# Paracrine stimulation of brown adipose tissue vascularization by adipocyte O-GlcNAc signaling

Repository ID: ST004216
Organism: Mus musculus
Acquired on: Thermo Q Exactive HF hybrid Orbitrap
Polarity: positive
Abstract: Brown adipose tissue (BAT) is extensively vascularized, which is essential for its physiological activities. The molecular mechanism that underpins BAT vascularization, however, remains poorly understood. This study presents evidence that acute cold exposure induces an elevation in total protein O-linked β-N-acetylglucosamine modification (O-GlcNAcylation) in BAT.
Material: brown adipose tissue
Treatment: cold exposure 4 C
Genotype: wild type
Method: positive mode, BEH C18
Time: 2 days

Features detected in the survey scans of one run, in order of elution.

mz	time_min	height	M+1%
227.2008	9.04	9.1e5	-
255.1930	9.04	4.6e5	-
209.1902	9.04	4.0e5	-
237.1851	9.04	3.3e5	-
197.1515	9.04	3.3e5	-
103.0755	9.05	9.2e5	-
177.0072	9.05	5.7e5	-
271.1668	9.06	4.1e5	-
249.1853	9.07	3.8e5	-
490.2911	9.08	1.4e6	-
263.1319	9.08	1.3e6	-
194.1155	9.08	1.2e6	-
253.6314	9.08	1.2e6	19
308.2947	9.08	1.1e6	19
315.2318	9.08	6.5e5	-
207.1746	9.08	6.5e5	-
348.2872	9.08	6.4e5	17
225.1851	9.08	5.7e5	-
281.1046	9.08	4.8e5	-
279.1805	9.08	4.6e5	-
281.1424	9.08	4.3e5	-
278.1073	9.08	3.5e5	-
355.2243	9.08	3.3e5	-
494.3247	9.09	2.2e6	26
290.6392	9.09	2.0e6	27
564.3064	9.09	1.6e6	28
279.2319	9.09	1.4e6	20
305.2475	9.09	8.2e5	-
298.6251	9.09	6.0e5	-
353.2661	9.09	5.8e5	-
214.2168	9.09	5.2e5	-
516.3068	9.09	4.3e5	-
266.6392	9.09	4.3e5	30
298.1268	9.09	3.7e5	-
282.6504	9.09	3.6e5	-
299.6254	9.09	3.5e5	-
398.2326	9.09	3.3e5	-
228.2324	9.10	1.2e6	19
287.6255	9.10	5.3e5	-
101.0962	9.11	4.8e6	-
